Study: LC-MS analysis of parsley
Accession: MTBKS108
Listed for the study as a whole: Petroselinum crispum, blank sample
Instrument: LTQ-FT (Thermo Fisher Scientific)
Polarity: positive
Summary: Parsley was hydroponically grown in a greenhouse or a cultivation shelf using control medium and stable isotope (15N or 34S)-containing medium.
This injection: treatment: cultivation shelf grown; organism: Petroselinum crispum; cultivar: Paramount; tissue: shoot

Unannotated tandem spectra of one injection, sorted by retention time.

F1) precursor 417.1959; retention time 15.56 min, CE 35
254.207/15
313.208/43
327.090/37
342.221/18
353.083/26
370.416/25
371.191/32
393.901/25
397.137/36
398.879/100

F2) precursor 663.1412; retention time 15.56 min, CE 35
320.998/4
437.167/8
455.226/100
471.053/4
641.330/3

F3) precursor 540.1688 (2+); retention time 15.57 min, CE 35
231.362/33
362.055/42
378.150/100
406.057/59
411.163/86
430.204/41
442.154/33
457.183/36
522.028/69
523.147/80

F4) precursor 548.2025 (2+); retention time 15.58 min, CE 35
267.203/52
281.826/59
309.641/60
329.855/43
372.707/64
376.777/81
397.271/100
423.165/47
434.987/50
450.234/68

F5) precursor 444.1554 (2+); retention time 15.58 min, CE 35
236.047/5
316.952/3
340.016/100
471.090/7

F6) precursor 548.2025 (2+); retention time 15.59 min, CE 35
296.054/12
340.130/75
414.066/4
425.016/4
427.307/4
443.916/100
502.055/5
530.345/10
531.562/11
539.267/11

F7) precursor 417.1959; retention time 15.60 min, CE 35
208.946/41
269.065/29
312.873/85
336.112/33
367.687/33
371.065/100
394.035/30
397.159/23
398.677/95
399.352/75

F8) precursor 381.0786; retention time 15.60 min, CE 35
201.075/74
219.035/100
251.129/21
276.750/9
290.963/14
319.148/19
334.705/11
344.885/33
362.356/37
363.173/91

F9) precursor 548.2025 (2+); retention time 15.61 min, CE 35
277.999/38
296.451/85
349.059/100
376.196/100
401.209/41
443.384/56
444.099/44
449.978/82
502.444/77
517.913/75

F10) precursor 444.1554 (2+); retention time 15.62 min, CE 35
236.066/4
340.034/100
340.768/3
471.133/7

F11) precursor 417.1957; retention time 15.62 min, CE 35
208.904/30
312.867/100
324.823/14
357.142/10
370.802/62
389.223/12
393.999/14
397.100/17
398.448/28
399.355/60

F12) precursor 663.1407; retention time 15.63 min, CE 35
307.022/4
397.162/3
437.149/7
455.110/100

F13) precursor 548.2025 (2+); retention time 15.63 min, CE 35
296.646/12
340.032/43
363.822/9
399.582/9
414.233/7
443.991/100
459.005/7
487.402/14
529.924/14
531.166/10

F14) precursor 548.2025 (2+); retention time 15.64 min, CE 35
221.116/48
309.354/58
338.920/54
371.312/100
398.139/43
449.738/64
457.594/85
466.593/46
486.137/52
530.815/57

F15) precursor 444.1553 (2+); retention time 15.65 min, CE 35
235.998/4
316.948/3
340.044/100
340.797/4
471.186/7

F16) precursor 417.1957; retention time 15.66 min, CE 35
208.929/32
311.890/19
312.902/34
324.919/27
327.044/27
370.185/22
371.165/81
381.259/26
396.952/20
399.143/100

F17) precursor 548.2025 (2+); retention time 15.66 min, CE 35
296.737/16
297.433/20
298.252/15
340.045/98
368.208/15
413.451/26
444.050/100
451.011/13
508.028/13
512.258/16

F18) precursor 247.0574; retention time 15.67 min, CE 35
86.071/52
123.052/8
145.124/17
146.110/9
156.138/12
169.140/13
200.813/39
204.058/13
228.169/22
229.165/100

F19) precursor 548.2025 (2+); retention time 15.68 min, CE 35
296.218/77
297.595/47
324.535/72
340.056/55
356.070/79
361.946/53
377.107/71
399.482/53
449.689/100
530.561/57

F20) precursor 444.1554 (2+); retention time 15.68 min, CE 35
236.086/5
339.983/100
340.779/4
471.188/7

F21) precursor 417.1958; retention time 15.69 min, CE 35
312.971/55
327.015/31
329.241/18
353.169/20
369.141/23
370.880/95
380.922/27
393.837/30
399.223/100
400.142/22

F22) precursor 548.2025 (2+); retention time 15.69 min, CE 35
299.480/18
308.484/25
339.901/100
341.320/13
410.735/18
441.247/18
443.994/74
451.038/20
530.357/17
531.110/21

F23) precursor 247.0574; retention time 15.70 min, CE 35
86.089/44
101.062/6
156.147/20
173.112/8
187.057/19
200.834/18
214.968/8
219.166/24
227.897/20
229.144/100

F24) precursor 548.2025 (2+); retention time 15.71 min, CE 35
296.589/42
297.517/100
309.220/51
385.803/54
413.561/69
415.330/54
443.006/69
450.075/45
486.155/31
503.210/58

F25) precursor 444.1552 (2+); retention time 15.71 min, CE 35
236.081/4
339.977/100
340.671/4
471.082/6

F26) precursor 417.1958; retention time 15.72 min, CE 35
261.132/12
312.812/31
325.017/22
354.881/13
369.126/16
371.374/26
372.299/14
384.307/16
397.073/17
399.334/100

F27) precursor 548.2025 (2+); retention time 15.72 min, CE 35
236.016/7
299.162/5
305.372/6
340.005/100
340.870/7
414.384/7
429.163/6
443.988/83
451.206/6
530.627/8

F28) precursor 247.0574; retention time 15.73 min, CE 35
86.093/63
156.101/14
170.804/6
173.119/8
198.879/7
200.958/8
203.002/5
210.963/11
219.175/19
229.129/100

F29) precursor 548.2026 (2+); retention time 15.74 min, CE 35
296.296/67
298.823/64
309.258/51
339.870/100
449.954/39
459.502/49
503.656/85
529.000/30
530.190/43
531.705/28

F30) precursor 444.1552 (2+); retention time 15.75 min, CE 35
235.990/5
340.024/100
425.150/4
471.232/6

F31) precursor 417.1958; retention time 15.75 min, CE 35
208.804/52
269.096/22
312.252/33
324.960/26
370.417/37
371.112/71
381.360/28
393.943/31
397.100/25
399.057/100

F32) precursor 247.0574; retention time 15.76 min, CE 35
86.059/60
156.093/12
169.170/7
173.072/7
186.933/7
199.147/7
200.900/24
206.041/8
228.160/41
229.108/100

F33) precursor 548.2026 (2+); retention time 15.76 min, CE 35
296.417/27
340.168/100
363.115/25
369.089/25
387.252/17
414.540/13
433.087/12
443.759/88
503.411/28
507.692/15

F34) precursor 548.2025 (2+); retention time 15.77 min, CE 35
340.212/52
362.117/43
363.150/59
400.430/50
402.368/33
405.752/33
414.288/62
415.182/44
443.619/100
529.956/77

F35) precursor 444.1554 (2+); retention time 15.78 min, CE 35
236.035/4
340.042/100
340.770/3
471.236/5

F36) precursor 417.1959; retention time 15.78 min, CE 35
133.079/19
312.664/54
313.316/27
325.254/29
327.197/14
357.035/15
370.904/79
397.109/14
399.082/100
400.004/16

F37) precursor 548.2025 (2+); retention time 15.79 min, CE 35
264.883/17
298.602/24
340.047/100
354.966/22
437.952/35
443.390/94
444.004/86
467.602/22
502.849/15
530.044/21

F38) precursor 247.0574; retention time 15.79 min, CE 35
84.006/7
86.039/52
156.148/18
169.011/7
173.034/7
184.237/9
186.877/17
201.184/33
217.108/7
229.145/100

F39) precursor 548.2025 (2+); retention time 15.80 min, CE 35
296.434/72
297.529/66
303.192/43
309.420/48
362.907/100
415.055/46
449.809/71
508.183/80
530.197/57
539.959/68

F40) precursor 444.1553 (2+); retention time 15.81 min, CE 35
236.003/4
340.002/100
340.854/3
471.077/6

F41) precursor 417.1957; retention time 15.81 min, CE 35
208.997/15
311.370/11
324.912/10
327.081/22
328.280/9
371.210/41
372.264/17
385.330/10
397.201/9
399.155/100

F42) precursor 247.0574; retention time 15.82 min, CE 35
84.083/16
86.073/78
156.131/21
157.180/11
182.984/14
183.948/13
199.245/25
200.923/45
215.034/14
229.090/100

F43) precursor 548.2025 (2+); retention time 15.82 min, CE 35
253.203/9
340.048/31
341.289/10
363.332/18
444.033/100
466.445/8
499.425/8
503.420/9
528.303/13
530.720/8

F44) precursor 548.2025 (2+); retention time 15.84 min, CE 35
173.005/32
296.452/37
298.582/55
339.251/68
340.202/100
366.165/48
444.046/34
449.877/34
486.208/66
530.418/76

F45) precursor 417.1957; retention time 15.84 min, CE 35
313.206/37
314.966/12
326.913/25
341.389/13
370.384/24
371.291/33
386.893/13
393.861/12
399.186/100
400.221/12

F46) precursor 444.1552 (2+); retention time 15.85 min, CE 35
236.040/3
340.009/100
425.058/3
471.216/6

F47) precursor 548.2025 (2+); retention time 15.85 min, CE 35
340.290/100
355.921/16
371.998/12
414.156/10
432.474/11
444.073/75
450.595/20
478.130/12
503.528/19
530.341/24

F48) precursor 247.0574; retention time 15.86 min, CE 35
86.053/33
156.114/7
157.131/7
170.857/5
172.024/8
173.131/5
185.172/5
201.000/15
211.034/8
229.037/100

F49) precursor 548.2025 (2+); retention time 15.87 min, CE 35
281.737/88
296.366/51
309.339/98
339.556/100
399.978/84
410.902/51
440.853/57
455.712/59
480.810/69
529.986/91

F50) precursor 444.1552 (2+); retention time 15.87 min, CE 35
317.078/3
339.975/100
471.119/6

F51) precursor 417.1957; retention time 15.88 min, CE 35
208.864/57
267.135/12
281.181/20
297.250/15
325.180/22
326.880/29
353.326/28
371.093/95
397.174/15
399.215/100

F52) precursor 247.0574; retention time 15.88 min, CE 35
85.959/49
145.137/7
156.076/13
169.104/8
173.154/6
201.043/14
223.264/6
228.273/34
229.109/100
240.997/12

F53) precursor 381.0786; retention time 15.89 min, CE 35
201.051/57
219.051/28
251.198/7
276.903/5
291.092/8
319.256/11
335.169/7
336.917/11
345.177/8
363.068/100

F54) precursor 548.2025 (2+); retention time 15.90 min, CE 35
233.000/75
309.578/100
310.499/32
340.212/73
376.450/84
413.922/41
458.159/35
485.721/58
507.307/33
530.347/94

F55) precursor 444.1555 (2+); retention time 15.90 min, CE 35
236.102/5
317.074/3
339.032/4
339.982/100
471.071/7

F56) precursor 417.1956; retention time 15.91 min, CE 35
312.265/19
313.239/21
329.034/16
357.128/15
369.446/14
370.397/25
371.100/31
397.022/25
398.378/22
399.228/100

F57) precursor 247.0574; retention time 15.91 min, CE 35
86.072/43
156.004/19
170.859/7
172.001/7
189.136/9
201.082/20
210.993/9
219.229/10
228.178/31
229.073/100

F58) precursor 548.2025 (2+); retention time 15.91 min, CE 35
296.460/52
338.985/52
340.248/99
359.102/35
399.131/49
415.036/100
443.762/53
469.209/27
530.171/72
601.346/36

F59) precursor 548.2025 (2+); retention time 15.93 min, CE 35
182.613/31
282.055/37
296.277/47
298.427/39
309.349/100
376.673/31
444.214/64
451.888/54
481.498/34
510.273/46

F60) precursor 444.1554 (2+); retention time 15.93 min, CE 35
236.082/4
340.009/100
340.715/4
425.157/3
471.176/6

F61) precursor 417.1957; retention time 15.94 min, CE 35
208.240/15
208.890/33
325.350/20
371.289/57
380.259/26
381.200/16
393.828/20
397.110/21
399.020/100
408.254/14

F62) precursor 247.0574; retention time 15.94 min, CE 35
86.083/39
156.145/22
169.065/8
171.030/5
185.158/6
198.868/4
200.885/15
211.096/3
219.243/5
229.097/100

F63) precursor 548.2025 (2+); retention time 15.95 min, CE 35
310.854/22
339.920/100
340.538/30
377.538/39
443.558/63
444.243/43
471.287/37
503.340/34
525.378/49
530.918/53

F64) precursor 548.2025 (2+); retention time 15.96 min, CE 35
296.526/38
309.376/79
362.163/100
365.239/25
426.032/23
442.480/32
457.361/53
486.373/30
511.478/72
530.029/32

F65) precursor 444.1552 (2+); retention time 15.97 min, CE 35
236.043/4
339.994/100
340.616/4
471.093/6

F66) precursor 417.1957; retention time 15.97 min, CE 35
313.215/19
325.081/27
327.114/22
328.714/20
356.384/20
371.176/67
381.197/27
394.284/28
398.840/100
399.759/53

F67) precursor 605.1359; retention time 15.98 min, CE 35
397.064/100
471.059/4

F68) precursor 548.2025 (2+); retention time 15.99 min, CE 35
296.316/100
310.410/31
339.085/25
446.340/45
450.169/23
487.708/25
510.072/40
529.992/27
530.873/59
565.867/27

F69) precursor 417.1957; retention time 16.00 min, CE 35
199.126/11
289.941/10
319.380/15
326.362/13
371.096/43
381.385/17
389.218/11
394.238/10
398.428/16
399.334/100

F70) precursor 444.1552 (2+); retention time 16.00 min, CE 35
236.037/3
339.991/100
471.161/5

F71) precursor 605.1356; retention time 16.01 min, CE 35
397.055/100
471.235/5

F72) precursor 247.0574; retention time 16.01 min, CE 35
85.958/35
156.079/5
168.887/15
172.139/10
182.975/5
187.193/8
201.190/15
219.124/12
228.141/8
229.153/100

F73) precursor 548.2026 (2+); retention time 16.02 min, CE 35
296.218/44
297.213/55
310.319/46
327.385/32
339.438/49
340.051/37
443.986/100
450.434/56
503.645/71
531.373/72

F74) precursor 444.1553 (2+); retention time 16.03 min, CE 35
236.110/5
340.013/100
340.733/4
471.222/5

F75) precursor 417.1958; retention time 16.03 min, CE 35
208.921/18
312.984/60
324.875/13
365.400/12
370.261/29
371.213/34
389.143/13
393.318/11
393.934/12
399.252/100

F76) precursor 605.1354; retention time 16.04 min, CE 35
397.046/100
471.005/6

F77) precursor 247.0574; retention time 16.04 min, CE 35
86.047/74
156.186/21
169.114/10
172.949/10
187.000/10
201.096/24
211.056/12
217.207/12
219.149/12
229.138/100

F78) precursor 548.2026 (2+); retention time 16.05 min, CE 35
177.193/54
212.994/74
221.206/65
296.550/65
297.585/100
371.921/97
399.492/79
413.861/75
512.327/46
529.355/77

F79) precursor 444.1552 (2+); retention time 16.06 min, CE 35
236.007/5
316.975/3
340.015/100
340.725/4
471.235/7

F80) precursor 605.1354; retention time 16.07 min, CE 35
397.053/100
471.177/5

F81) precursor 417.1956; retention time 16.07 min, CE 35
132.954/29
222.009/35
231.238/44
281.271/51
327.173/73
329.350/48
350.205/32
371.154/71
397.290/30
398.758/100

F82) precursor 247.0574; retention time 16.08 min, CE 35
86.063/66
134.090/7
145.080/6
156.141/32
168.146/7
187.120/20
200.895/14
204.126/10
228.246/20
229.142/100

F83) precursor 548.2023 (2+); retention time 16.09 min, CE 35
265.188/45
297.567/58
302.296/55
309.663/52
362.338/100
371.140/69
443.063/46
449.907/51
480.562/40
530.552/53

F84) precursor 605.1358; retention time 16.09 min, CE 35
397.181/100
471.121/5

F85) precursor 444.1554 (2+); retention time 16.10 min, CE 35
236.036/4
339.972/100
340.826/3
471.129/7

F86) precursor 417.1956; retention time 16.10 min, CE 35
209.088/30
222.194/18
326.918/29
360.274/22
371.101/60
372.155/28
381.450/30
397.058/19
398.375/23
399.270/100

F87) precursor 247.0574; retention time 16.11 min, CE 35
86.077/68
150.967/12
156.091/18
173.067/12
176.112/18
189.219/11
198.195/16
201.058/57
202.775/23
229.140/100

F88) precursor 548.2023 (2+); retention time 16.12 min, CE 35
173.126/40
288.157/49
296.384/100
297.168/40
309.311/40
326.209/41
339.283/40
356.443/43
503.359/64
529.363/68

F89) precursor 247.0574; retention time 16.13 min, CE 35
86.044/62
134.154/5
156.139/19
171.860/9
187.190/11
200.891/20
205.984/5
219.110/14
228.245/19
229.019/100

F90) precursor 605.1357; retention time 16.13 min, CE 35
397.125/100
471.156/6

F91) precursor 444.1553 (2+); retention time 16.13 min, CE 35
236.073/3
316.909/3
339.982/100
471.179/5

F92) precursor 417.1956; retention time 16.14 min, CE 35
217.017/10
301.362/17
307.224/12
326.737/17
363.205/14
371.015/65
398.211/20
399.127/100
400.316/10
408.081/13

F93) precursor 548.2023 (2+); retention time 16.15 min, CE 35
220.662/64
296.040/74
298.291/66
309.741/100
310.377/79
366.376/43
386.239/51
414.048/41
450.250/69
529.470/57

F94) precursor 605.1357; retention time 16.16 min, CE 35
397.066/100
471.125/5

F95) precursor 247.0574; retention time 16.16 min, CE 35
86.027/59
144.977/9
155.995/31
168.982/14
173.044/20
177.208/9
201.186/42
203.003/8
228.230/32
229.146/100

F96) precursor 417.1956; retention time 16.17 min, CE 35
269.011/31
301.042/22
313.150/20
325.221/20
327.146/40
371.084/97
380.403/21
381.308/23
398.687/41
399.433/100

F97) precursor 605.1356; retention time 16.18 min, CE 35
397.064/100
471.268/5

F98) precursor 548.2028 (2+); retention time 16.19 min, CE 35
176.892/53
213.135/29
225.239/26
309.110/26
309.877/67
337.968/24
339.859/100
414.416/34
419.262/22
529.657/34

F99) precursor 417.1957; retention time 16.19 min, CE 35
311.870/22
312.887/34
326.793/34
329.014/29
355.190/26
371.128/74
373.365/33
380.659/28
398.385/44
399.357/100

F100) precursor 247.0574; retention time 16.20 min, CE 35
85.966/38
156.076/20
171.094/16
181.166/6
187.104/8
201.021/25
211.086/12
219.085/12
228.244/32
229.138/100

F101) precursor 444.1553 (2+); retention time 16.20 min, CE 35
236.068/5
340.015/100
425.099/3
471.204/7

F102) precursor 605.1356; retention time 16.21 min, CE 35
397.047/100
471.037/6

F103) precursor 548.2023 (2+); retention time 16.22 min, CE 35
248.924/52
270.267/54
312.839/48
314.165/100
376.209/51
397.381/55
422.098/70
449.658/70
503.075/90
933.293/44

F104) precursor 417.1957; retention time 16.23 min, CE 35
230.996/34
313.061/26
324.915/23
326.999/39
336.416/18
370.332/42
371.144/99
394.256/17
398.735/100
400.365/21

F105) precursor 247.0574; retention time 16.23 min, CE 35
86.028/45
127.022/9
156.123/11
169.047/10
171.972/14
173.108/11
187.066/12
201.014/42
228.249/9
229.046/100

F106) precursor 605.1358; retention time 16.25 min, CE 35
397.053/100
471.228/7

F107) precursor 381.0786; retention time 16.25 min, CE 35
201.023/20
219.037/34
247.094/8
275.136/6
291.099/5
319.224/23
336.058/7
337.157/12
345.201/19
362.992/100

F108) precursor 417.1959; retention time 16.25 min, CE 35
283.124/14
313.178/18
315.156/18
327.207/14
329.034/19
353.233/19
354.432/16
371.040/47
372.239/14
398.824/100

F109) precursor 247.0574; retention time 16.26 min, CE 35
84.010/9
85.945/53
156.202/23
173.028/15
184.937/8
187.120/9
200.983/45
219.003/20
228.150/63
229.030/100

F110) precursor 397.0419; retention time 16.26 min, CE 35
248.939/57
260.993/50
262.938/57
272.999/12
280.978/50
289.064/11
306.892/100
335.097/70
351.024/56
378.991/85

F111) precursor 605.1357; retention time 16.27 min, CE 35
397.149/100
471.209/7

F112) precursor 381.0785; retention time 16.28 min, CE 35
153.964/5
200.920/57
219.097/48
247.076/7
291.033/9
318.932/28
337.005/10
344.956/22
362.445/8
363.157/100

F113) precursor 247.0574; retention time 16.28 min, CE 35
86.093/47
156.021/33
172.118/10
172.945/14
175.168/10
199.093/14
201.004/58
219.127/12
228.177/28
229.034/100

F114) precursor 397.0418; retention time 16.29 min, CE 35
248.958/40
260.946/48
262.976/61
272.967/11
280.888/46
289.140/11
306.901/100
335.111/66
351.023/58
378.968/75

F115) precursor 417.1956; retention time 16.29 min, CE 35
178.155/18
280.893/33
312.782/73
326.904/67
342.950/27
371.155/83
372.288/17
375.792/17
381.093/23
398.891/100

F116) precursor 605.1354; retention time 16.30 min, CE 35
397.119/100
471.073/6

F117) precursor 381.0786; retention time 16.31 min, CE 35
201.032/26
219.043/33
247.075/7
290.146/8
291.105/11
319.099/37
334.951/5
337.026/11
345.005/38
362.991/100

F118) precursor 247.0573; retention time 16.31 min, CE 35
86.062/33
156.008/15
169.133/4
171.068/5
172.071/7
187.054/8
200.930/38
219.012/7
227.957/6
229.105/100
